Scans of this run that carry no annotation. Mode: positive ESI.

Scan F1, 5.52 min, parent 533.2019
362.1287 (100) / 105.0335 (52) / 163.0768 (32) / 301.1117 (26) / 160.9923 (20) / 179.0023 (17) / 503.1392 (16) / 197.0140 (13) / 363.1318 (9) / 106.0369 (8) / 399.1108 (6) / 215.0237 (6) / 164.0808 (6) / 521.1495 (5) / 504.1418 (4)

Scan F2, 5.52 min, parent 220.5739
105.0337 (100) / 215.0244 (30) / 179.0049 (27) / 197.0125 (27) / 160.9903 (24) / 163.0799 (17) / 106.0371 (11) / 180.0043 (6) / 146.9761 (6) / 95.0506 (4) / 110.9515 (4) / 170.9730 (4) / 176.0135 (4) / 204.0161 (4)

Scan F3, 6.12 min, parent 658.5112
89.0595 (100) / 133.0870 (89) / 658.5078 (82) / 641.4868 (76) / 177.1137 (50) / 459.2794 (29) / 642.4885 (27) / 221.1390 (23) / 271.2641 (19) / 183.2128 (18) / 85.1021 (17) / 355.2849 (15) / 315.2936 (14) / 283.1768 (10) / 265.1686 (10) / 117.0910 (8) / 134.0924 (7) / 643.4942 (7) / 113.1334 (7) / 272.2713 (6) / 141.1655 (6) / 87.0434 (6) / 309.1970 (5) / 327.2052 (5) / 127.1508 (5) / 371.2281 (5) / 99.1181 (5) / 460.2690 (5)

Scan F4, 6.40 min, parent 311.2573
311.2599 (100) / 149.0596 (13) / 137.9607 (6) / 309.1310 (6) / 107.0847 (6) / 227.1812 (6) / 105.0342 (5) / 118.0637 (5) / 269.0199 (5) / 217.1949 (4) / 147.1201 (4) / 281.2813 (4) / 307.7852 (4) / 83.0859 (4) / 221.1470 (4) / 309.3463 (4) / 119.9561 (3) / 121.0684 (3) / 130.0713 (3) / 135.1201 (3) / 175.0279 (3) / 78.0430 (3) / 230.1373 (3) / 265.0852 (3) / 113.0882 (3) / 133.1008 (3) / 150.9952 (2) / 309.2575 (2)

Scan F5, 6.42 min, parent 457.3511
457.3524 (100) / 105.0368 (4) / 149.0566 (3) / 81.0703 (3) / 123.1193 (2) / 303.0396 (2) / 95.0158 (2) / 366.8817 (2) / 147.1088 (2) / 407.2315 (2) / 437.3313 (2) / 271.1673 (2) / 287.1969 (2) / 455.3347 (2) / 160.9925 (2) / 455.2021 (2) / 233.0767 (2) / 375.2186 (2) / 448.2287 (2) / 177.1059 (2) / 217.2053 (2) / 269.0733 (2) / 101.0600 (1) / 222.1734 (1) / 227.1211 (1) / 230.2225 (1) / 263.2024 (1) / 407.3342 (1)

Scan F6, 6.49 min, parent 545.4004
545.4035 (100) / 542.5040 (9) / 337.1042 (8) / 543.3729 (8) / 338.1035 (6) / 381.1984 (6) / 175.0788 (5) / 196.9979 (4) / 173.1353 (4) / 84.0814 (4) / 124.0375 (4) / 183.0288 (4) / 213.0703 (4) / 227.1327 (4) / 378.2161 (4) / 189.0988 (4) / 265.0431 (4) / 411.1983 (4) / 183.9486 (3) / 429.0663 (3) / 525.3801 (3) / 346.3018 (3) / 391.1439 (3) / 527.3159 (3) / 229.1290 (3) / 156.8913 (3) / 199.0223 (3) / 309.1411 (3)

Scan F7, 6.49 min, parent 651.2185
337.1076 (100) / 648.4810 (35) / 338.1150 (15) / 647.4741 (14) / 648.4261 (11) / 339.1473 (8) / 649.4827 (7) / 647.4182 (6) / 193.1233 (6) / 365.1354 (6) / 335.1913 (5) / 505.2302 (5) / 97.1003 (5) / 194.9736 (4) / 261.1118 (4) / 95.0418 (4) / 146.0923 (4) / 175.1226 (4)

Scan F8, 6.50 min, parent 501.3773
501.3769 (100) / 499.2758 (5) / 128.1173 (4) / 287.1775 (4) / 98.0710 (4) / 180.0384 (4) / 232.1094 (4) / 165.1747 (3) / 176.9884 (3) / 182.0573 (3) / 150.0573 (3) / 438.2884 (3) / 475.1106 (3) / 131.0023 (3) / 200.9632 (3) / 409.2287 (3) / 166.0958 (3) / 185.0507 (3) / 197.1080 (3) / 305.1634 (3) / 400.2664 (3) / 237.1141 (3) / 305.2953 (3) / 217.0884 (3) / 251.2119 (3) / 273.0971 (3) / 429.2133 (3) / 192.1346 (3)

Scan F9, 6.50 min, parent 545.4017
545.4048 (100) / 227.1288 (8) / 89.0595 (6) / 535.8111 (6) / 507.3807 (5) / 296.3019 (4) / 143.0111 (4) / 135.0086 (4) / 117.9613 (4) / 144.0816 (4) / 433.2479 (3) / 471.3307 (3) / 112.9712 (3) / 125.0949 (3) / 191.0078 (3) / 197.0198 (3) / 229.0491 (3) / 237.1155 (3) / 340.3587 (3) / 206.9734 (3) / 507.3353 (3) / 83.0258 (3) / 117.0165 (3) / 177.0399 (3) / 124.1260 (3) / 233.0860 (3) / 289.2632 (3) / 389.9649 (3)

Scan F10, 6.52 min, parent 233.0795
233.0775 (100) / 105.0316 (19) / 197.0659 (14) / 189.1268 (12) / 149.9836 (10) / 147.9643 (9) / 98.1037 (8) / 201.8634 (6) / 84.9624 (6) / 197.0109 (6) / 226.9264 (5) / 108.9139 (5)

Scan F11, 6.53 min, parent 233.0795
233.0821 (100) / 179.1230 (30) / 146.9921 (19) / 178.1519 (18) / 107.0857 (14) / 149.0168 (13) / 186.9531 (13) / 118.0716 (13) / 130.9980 (10) / 156.1023 (9) / 221.0172 (9) / 215.0233 (9)

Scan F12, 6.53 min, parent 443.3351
443.3365 (100) / 136.0775 (9) / 182.0822 (6) / 190.0052 (4) / 136.0212 (4) / 132.1000 (4) / 368.0607 (3) / 211.0656 (3) / 168.0950 (3) / 239.0685 (3) / 153.0212 (3) / 181.9846 (3) / 213.1624 (3) / 138.0705 (2) / 428.1476 (2) / 191.1052 (2) / 441.3703 (2) / 123.0464 (2) / 140.9832 (2) / 378.9030 (2) / 95.0833 (2) / 118.0758 (2) / 181.0547 (2) / 252.1295 (2) / 117.9643 (2) / 327.1587 (2) / 441.2428 (2) / 135.0828 (2)

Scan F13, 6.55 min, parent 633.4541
633.4544 (100) / 630.2408 (10) / 365.1422 (8) / 317.1826 (6) / 398.1399 (5) / 128.0444 (5) / 187.1430 (5) / 200.0155 (5) / 348.1623 (5) / 131.0880 (4) / 291.1998 (4) / 277.1757 (4) / 311.2532 (4) / 308.2361 (4) / 417.2038 (4) / 331.2112 (4) / 123.0799 (4) / 125.0958 (4) / 216.0255 (4) / 344.2226 (4) / 287.1529 (3) / 94.0363 (3) / 157.1017 (3) / 159.9845 (3) / 325.1937 (3) / 76.9981 (3) / 177.1143 (3) / 261.1147 (3)

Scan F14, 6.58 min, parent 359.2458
166.9866 (100) / 95.0842 (81) / 241.0220 (78) / 313.2763 (72) / 208.9962 (72) / 239.2404 (61) / 240.1309 (53) / 150.9883 (47) / 109.1031 (43) / 148.9756 (40) / 105.0322 (36) / 83.0841 (35) / 243.0143 (33) / 241.1308 (32) / 163.0779 (32) / 273.1161 (31) / 173.0118 (31) / 176.9842 (31) / 81.0730 (30) / 127.1505 (28) / 174.9874 (26) / 76.9530 (25) / 241.1035 (24) / 121.0151 (23) / 166.9626 (23) / 184.9971 (23) / 135.9051 (22) / 245.0151 (22)

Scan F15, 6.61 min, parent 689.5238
359.2456 (100) / 360.2448 (43) / 359.7474 (41) / 241.0233 (19) / 240.1318 (18) / 405.2173 (15) / 208.9970 (15) / 360.7475 (13) / 361.2439 (9) / 355.2733 (7) / 357.7478 (7) / 358.2434 (7) / 241.1273 (6) / 239.2361 (6) / 353.2719 (5) / 407.2122 (5) / 166.9845 (5) / 354.2691 (5) / 313.2791 (4) / 406.2156 (4)

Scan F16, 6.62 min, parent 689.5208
359.2462 (100) / 359.7491 (47) / 360.2454 (37) / 360.7465 (18) / 240.1306 (18) / 208.9977 (9) / 241.0249 (8) / 361.2485 (7) / 353.2645 (6) / 358.2482 (5) / 354.2713 (5) / 95.0850 (5) / 241.1285 (4) / 357.7521 (4)

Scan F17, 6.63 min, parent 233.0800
233.0797 (100) / 190.0017 (32) / 166.9879 (18) / 95.0819 (15) / 123.1135 (14) / 212.1315 (14) / 208.0153 (13) / 158.9827 (10) / 169.9979 (9) / 116.9645 (9) / 187.9828 (9) / 148.9426 (9) / 163.9882 (8) / 217.1693 (8) / 149.0129 (7) / 160.9795 (7) / 115.0731 (7) / 169.1383 (7) / 175.0281 (6) / 229.0115 (6) / 202.0858 (3)

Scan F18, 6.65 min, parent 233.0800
233.0816 (100) / 190.0016 (24) / 112.0318 (17) / 83.0845 (12) / 95.0827 (10) / 208.9084 (10) / 150.9629 (9) / 170.9528 (9) / 116.9454 (9) / 175.9955 (9) / 212.1441 (8) / 149.9439 (8) / 145.1074 (6) / 157.9700 (6) / 190.9007 (6) / 116.9709 (6) / 170.9971 (4) / 187.9776 (4) / 105.0343 (4)

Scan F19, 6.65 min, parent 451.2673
451.2690 (100) / 239.1545 (9) / 331.2191 (9) / 97.0672 (8) / 139.1139 (8) / 200.0936 (7) / 301.1802 (7) / 118.0865 (6) / 177.1324 (6) / 351.2734 (6) / 182.9035 (6) / 362.2707 (6) / 131.0840 (5) / 262.2539 (5) / 371.1898 (5) / 144.0954 (5) / 240.9969 (5) / 324.2505 (5) / 396.2263 (5) / 412.1099 (5) / 149.0656 (5) / 413.3069 (5) / 86.1052 (5) / 136.0041 (5) / 200.9765 (5) / 195.1225 (5) / 152.0633 (5) / 172.0841 (5)

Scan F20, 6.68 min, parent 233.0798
233.0816 (100) / 187.9951 (25) / 190.0135 (24) / 173.0611 (13) / 129.9799 (12) / 127.0527 (11) / 196.9131 (11) / 130.9921 (11) / 149.0098 (10) / 181.0437 (10) / 150.9686 (10) / 156.8482 (10) / 164.9437 (10) / 175.9887 (10) / 191.9140 (10) / 159.9920 (9) / 174.0647 (9) / 208.0116 (9) / 118.9654 (9) / 104.9487 (8) / 158.9850 (7) / 113.9845 (5)

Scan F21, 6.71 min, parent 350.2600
239.2388 (100) / 331.2177 (96) / 152.1070 (48) / 313.2065 (43) / 84.9603 (35) / 112.0309 (35) / 251.0421 (32) / 183.1002 (31) / 86.9782 (28) / 154.9989 (26) / 161.1337 (26) / 289.1338 (26) / 167.0336 (25) / 348.1579 (25) / 121.0541 (24) / 85.0833 (24) / 279.1326 (22) / 305.1483 (22) / 313.2729 (21) / 285.0304 (20) / 298.2470 (20) / 314.2825 (20) / 193.1205 (20) / 315.2755 (18) / 145.1040 (17) / 348.2075 (17) / 143.0845 (16) / 257.2396 (15)

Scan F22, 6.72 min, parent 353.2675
353.2704 (100) / 278.0304 (11) / 133.1082 (9) / 201.0308 (8) / 265.2514 (8) / 105.0004 (8) / 96.0558 (8) / 267.0156 (8) / 240.1310 (7) / 77.0061 (7) / 187.9818 (6) / 90.0498 (6) / 111.0613 (6) / 78.0412 (6) / 104.9370 (6) / 181.9525 (5) / 313.1888 (5) / 322.1187 (5) / 227.0629 (5) / 223.0231 (5) / 239.0886 (5) / 314.2033 (5) / 123.0427 (4) / 80.9992 (4) / 215.0215 (4)

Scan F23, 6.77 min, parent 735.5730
379.2853 (100) / 377.2688 (16) / 380.2873 (14) / 381.2928 (6) / 376.2732 (5) / 378.2677 (5)

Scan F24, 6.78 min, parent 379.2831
377.2664 (100) / 164.0596 (34) / 138.0308 (33) / 111.0869 (32) / 376.7726 (31) / 144.9928 (25) / 324.1950 (24) / 147.1146 (23) / 194.1441 (23) / 80.9493 (22) / 83.0893 (22) / 239.0186 (22) / 160.0829 (21) / 207.1070 (21) / 211.1324 (20) / 221.1142 (20) / 97.0663 (20) / 105.0389 (19) / 97.0954 (18) / 169.0150 (18) / 180.1116 (18) / 193.0930 (17) / 195.0661 (16) / 163.0773 (15) / 317.1696 (15) / 361.2122 (15) / 132.0050 (13) / 181.9836 (13)

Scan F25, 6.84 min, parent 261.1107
261.1133 (100) / 121.1010 (36) / 245.2245 (32) / 81.0694 (31) / 95.0845 (24) / 141.1248 (21) / 119.0833 (21) / 109.1018 (19) / 113.0985 (17) / 131.0841 (16) / 79.0526 (15) / 177.0159 (15) / 190.0867 (15) / 133.9773 (15) / 107.0877 (14) / 165.1620 (13) / 187.1522 (12) / 189.1656 (12) / 83.0883 (12) / 105.0728 (10)

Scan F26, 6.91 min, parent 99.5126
97.0102 (100) / 88.0036 (59) / 83.9997 (13) / 93.0017 (11) / 78.9968 (10) / 89.0030 (8) / 98.0086 (7)

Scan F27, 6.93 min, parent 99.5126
97.0106 (100) / 88.0041 (42) / 98.0098 (23) / 78.9987 (16) / 97.0280 (15) / 89.9498 (12)

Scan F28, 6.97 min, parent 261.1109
261.1133 (100) / 116.9748 (15) / 117.9619 (14) / 235.8816 (11) / 259.1779 (11) / 237.8974 (11) / 151.9485 (10) / 237.9609 (10) / 81.0682 (8) / 159.9933 (8) / 90.9697 (7) / 175.0336 (7) / 213.9014 (6) / 168.9499 (6) / 179.1797 (6) / 215.8747 (6) / 233.9038 (5)

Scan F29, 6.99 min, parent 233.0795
233.0808 (100) / 189.0300 (12) / 151.9429 (11) / 211.9499 (10) / 194.9466 (9) / 201.9935 (9) / 158.0073 (9) / 127.1252 (8) / 105.0321 (7) / 193.0812 (7) / 163.0166 (7) / 133.9984 (6)

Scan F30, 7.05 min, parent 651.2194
337.1071 (100) / 338.1133 (22) / 339.1100 (8) / 117.0923 (7) / 458.1428 (7) / 216.0538 (6) / 265.2170 (6) / 231.1559 (6) / 278.1874 (5) / 363.9796 (5) / 175.1319 (5) / 137.1082 (5) / 213.0437 (5) / 180.9801 (5) / 75.0416 (5) / 111.0400 (5) / 649.4376 (5) / 220.9779 (5) / 99.0844 (4) / 157.1256 (4) / 309.1707 (4) / 209.1173 (4) / 267.1637 (4) / 648.3198 (4) / 113.1333 (4) / 155.0090 (4) / 305.0061 (4) / 337.2710 (4)

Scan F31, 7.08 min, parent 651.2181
337.1066 (100) / 338.1136 (9) / 647.4377 (7) / 91.0556 (7) / 311.1531 (7) / 637.3051 (6) / 648.4352 (6) / 131.0651 (5) / 277.2275 (5) / 121.0641 (5) / 618.3232 (5) / 337.1646 (5) / 215.0357 (5) / 336.8224 (5) / 201.1279 (5) / 483.3511 (5) / 519.2360 (4) / 213.1020 (4) / 316.7622 (4)

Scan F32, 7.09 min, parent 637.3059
581.2449 (100) / 637.3080 (80) / 337.0254 (78) / 147.1174 (38) / 582.2405 (32) / 393.0883 (23) / 163.0152 (15) / 338.0264 (14) / 175.0134 (12) / 187.0143 (11) / 469.1138 (10) / 116.0559 (8) / 279.0060 (7) / 133.1068 (7) / 394.0937 (7) / 526.1855 (7) / 525.1908 (7) / 169.0711 (7) / 239.0442 (7) / 143.1096 (6) / 239.1169 (6) / 83.0480 (6) / 303.3188 (6) / 503.3633 (6) / 141.0712 (6) / 395.1052 (6) / 95.0514 (6) / 284.8137 (6)

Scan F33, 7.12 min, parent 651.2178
337.1069 (100) / 338.1112 (15) / 649.4279 (7) / 224.1650 (6) / 637.3124 (4) / 143.0736 (4) / 117.0828 (4) / 125.0092 (4)

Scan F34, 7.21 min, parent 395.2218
331.1807 (100) / 349.1944 (75) / 174.9906 (75) / 367.2020 (68) / 189.0056 (56) / 131.0001 (51) / 116.9741 (47) / 313.1765 (47) / 369.2022 (43) / 199.0066 (34) / 140.9852 (33) / 170.9962 (32) / 191.0000 (32) / 333.1767 (30) / 156.9852 (28) / 169.0170 (26) / 176.9860 (24) / 350.1808 (23) / 154.9637 (23) / 332.1807 (22) / 132.9969 (22) / 173.0099 (22) / 184.9914 (21) / 177.0095 (21) / 117.9562 (21) / 187.0288 (19) / 185.0142 (19) / 112.9901 (19)

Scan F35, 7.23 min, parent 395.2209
331.1804 (100) / 349.1897 (93) / 367.2009 (84) / 313.1723 (62) / 170.9976 (59) / 142.9947 (49) / 369.1927 (45) / 173.0109 (43) / 185.0432 (40) / 393.2267 (37) / 148.9620 (37) / 174.9898 (37) / 154.9642 (36) / 203.0239 (36) / 158.9972 (35) / 131.0002 (33) / 351.1827 (32) / 141.0023 (31) / 155.0196 (30) / 116.9838 (29) / 189.0068 (27) / 144.9984 (26) / 213.0396 (26) / 177.0065 (25) / 315.1629 (23) / 333.1584 (23) / 145.0166 (23) / 98.9627 (23)

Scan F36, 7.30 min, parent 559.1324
559.1339 (100) / 225.0591 (13) / 265.0230 (11) / 301.0580 (8) / 224.0730 (6) / 476.7795 (6) / 557.3857 (6) / 357.0613 (5) / 199.0620 (5) / 383.3100 (5) / 168.9875 (5) / 557.4190 (5) / 283.0535 (4) / 290.0107 (4) / 453.1451 (4) / 223.0517 (4) / 286.9460 (4) / 323.1527 (4) / 371.2599 (4) / 448.1176 (4) / 347.2049 (4) / 174.0870 (4) / 191.0051 (4) / 263.8966 (4) / 213.0425 (4) / 452.7152 (4) / 133.0655 (4) / 356.0984 (4)

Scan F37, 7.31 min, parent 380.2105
339.1855 (100) / 357.1944 (95) / 174.9912 (95) / 337.1661 (90) / 185.0103 (88) / 189.0054 (71) / 131.0004 (70) / 140.9906 (67) / 157.0193 (63) / 170.9957 (55) / 155.0169 (51) / 209.0850 (48) / 199.0297 (43) / 213.0438 (40) / 116.9848 (37) / 143.0001 (36) / 150.9873 (36) / 359.1931 (36) / 152.9975 (33) / 159.0034 (33) / 199.0029 (32) / 239.0534 (32) / 203.0189 (31) / 112.9895 (31) / 255.0861 (30) / 176.9893 (29) / 187.0079 (29) / 215.0353 (29)

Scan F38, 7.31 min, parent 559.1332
559.1320 (100) / 557.3868 (23) / 357.0700 (21) / 225.0576 (19) / 137.0607 (16) / 299.0592 (15) / 175.0903 (13) / 142.9548 (12) / 313.0226 (12) / 355.0728 (11) / 471.1433 (11) / 556.2039 (11) / 195.1415 (11) / 209.1188 (11) / 211.1078 (11) / 197.0546 (10) / 374.1006 (10) / 85.0565 (10) / 132.1046 (10) / 155.0851 (10) / 183.1117 (10) / 471.3388 (10) / 206.9460 (9) / 223.0345 (9) / 518.1059 (9) / 241.1608 (9) / 89.0621 (8) / 259.2029 (8)

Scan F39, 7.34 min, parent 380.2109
339.1824 (100) / 357.1942 (92) / 199.0248 (72) / 189.0067 (71) / 143.0000 (54) / 203.0231 (48) / 131.0017 (48) / 140.9877 (48) / 174.9909 (46) / 185.0122 (46) / 167.0372 (44) / 337.1722 (38) / 170.9959 (31) / 154.9932 (30) / 145.0149 (30) / 184.9860 (30) / 157.0181 (28) / 171.0275 (27) / 217.0403 (26) / 198.9981 (25) / 112.9883 (24) / 341.1814 (23) / 187.0083 (22) / 153.0222 (22) / 176.9844 (22) / 227.0609 (22) / 172.9965 (21) / 207.0436 (21)

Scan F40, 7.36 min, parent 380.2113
339.1816 (100) / 189.0060 (95) / 357.1945 (91) / 131.0020 (89) / 337.1710 (74) / 185.0121 (71) / 170.9958 (59) / 140.9841 (51) / 199.0299 (50) / 153.0214 (50) / 167.0367 (46) / 142.9995 (42) / 191.0023 (38) / 122.9736 (36) / 203.0246 (34) / 116.9826 (30) / 184.9852 (27) / 239.0559 (25) / 172.9903 (23) / 144.9969 (22) / 209.0839 (22) / 154.9650 (22) / 174.9938 (22) / 164.9976 (22) / 181.0519 (21) / 213.0411 (20) / 341.1832 (20) / 187.0072 (19)

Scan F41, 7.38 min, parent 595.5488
595.5517 (100) / 77.0071 (21) / 75.0268 (11) / 97.1010 (9) / 117.0414 (8) / 317.2733 (8) / 578.5346 (8) / 157.0989 (7) / 169.0496 (7) / 245.2367 (6) / 87.0643 (6) / 89.0418 (6) / 157.1224 (6) / 160.1109 (6) / 343.3358 (6) / 82.9446 (6) / 121.1105 (5) / 153.1132 (5) / 265.1003 (5) / 337.1097 (5) / 221.1151 (5) / 262.9330 (5) / 522.3805 (5) / 125.0944 (5) / 159.1230 (5) / 173.8192 (5) / 338.7529 (5) / 344.2798 (5)

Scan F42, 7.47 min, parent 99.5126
97.0094 (100) / 88.0046 (26) / 98.0067 (18) / 79.9961 (15) / 89.0026 (14) / 78.9992 (9) / 84.9448 (4)

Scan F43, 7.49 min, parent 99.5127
97.0086 (100) / 88.0043 (64) / 98.0068 (25) / 78.9956 (12) / 89.0012 (8) / 84.9480 (6)

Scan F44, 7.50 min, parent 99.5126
97.0106 (100) / 88.0044 (46) / 79.0001 (14) / 98.0077 (11) / 89.0006 (9)

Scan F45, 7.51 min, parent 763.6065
393.2995 (100) / 394.3006 (22) / 184.0749 (11) / 395.3087 (7) / 167.0675 (5) / 305.2273 (5) / 133.0970 (4) / 253.1108 (4) / 379.7651 (4) / 79.0556 (4) / 356.4130 (4) / 221.1108 (4) / 393.2294 (4)

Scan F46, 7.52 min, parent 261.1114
261.1090 (100) / 251.9147 (24) / 227.1400 (16) / 236.8956 (16) / 192.8755 (14) / 215.0618 (14) / 142.0192 (13) / 129.0607 (12) / 237.8150 (12) / 211.8990 (12) / 256.9227 (10) / 95.0160 (9) / 222.9635 (9)

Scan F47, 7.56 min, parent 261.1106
261.1120 (100) / 217.8656 (15) / 233.8961 (10) / 230.8625 (9) / 152.9717 (8) / 244.8767 (8) / 115.9623 (8) / 176.0830 (8) / 116.9712 (7) / 117.9595 (7) / 165.8779 (7) / 212.8825 (7) / 238.8670 (7) / 239.9097 (7) / 148.9432 (7) / 194.0140 (6) / 210.8849 (5) / 196.8894 (4) / 243.8799 (4)

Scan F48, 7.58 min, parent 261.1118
261.1129 (100) / 76.9334 (16) / 249.9116 (10) / 158.9936 (9) / 254.8594 (8) / 212.8795 (7) / 233.9130 (7) / 150.1301 (6) / 190.0010 (6) / 158.9610 (5) / 255.0311 (5)

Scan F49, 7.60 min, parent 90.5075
88.0056 (100) / 83.9976 (12) / 84.9457 (12) / 88.0517 (5)

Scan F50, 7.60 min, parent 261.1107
261.1108 (100) / 234.8961 (14) / 237.8914 (14) / 131.0003 (12) / 149.1318 (12) / 215.9912 (12) / 233.8974 (12) / 132.9576 (10) / 225.8834 (10) / 128.0413 (10) / 209.0670 (10) / 189.0590 (9) / 130.9797 (9) / 215.8932 (9) / 221.8647 (9) / 240.8745 (9) / 204.8627 (8) / 220.8696 (8) / 178.8858 (7) / 187.8682 (7) / 213.8835 (7) / 143.0713 (4)

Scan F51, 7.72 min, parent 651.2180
337.1068 (100) / 338.1093 (34) / 117.0912 (17) / 115.0737 (8) / 87.0370 (8) / 339.1141 (8) / 408.3132 (8) / 81.0294 (7) / 338.7750 (7) / 108.0866 (7) / 215.1580 (7) / 155.0830 (7) / 262.8662 (6) / 99.0776 (6) / 137.0582 (6) / 407.3065 (6) / 633.6554 (6) / 140.0041 (6) / 269.1395 (6) / 447.3168 (6) / 101.0954 (5) / 313.1973 (5) / 195.1509 (5) / 271.1506 (5) / 219.9339 (5) / 389.2539 (5) / 264.2869 (5) / 337.0304 (5)

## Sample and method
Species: Homo sapiens
MS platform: maXis
Preparation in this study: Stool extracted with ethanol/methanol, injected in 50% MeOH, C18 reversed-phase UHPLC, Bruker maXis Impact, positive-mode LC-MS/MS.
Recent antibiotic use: <1 month
Material: stool
Extract: ethanol extraction
Study: CMI - UVA Fecal Metabolomics 10.11.2018
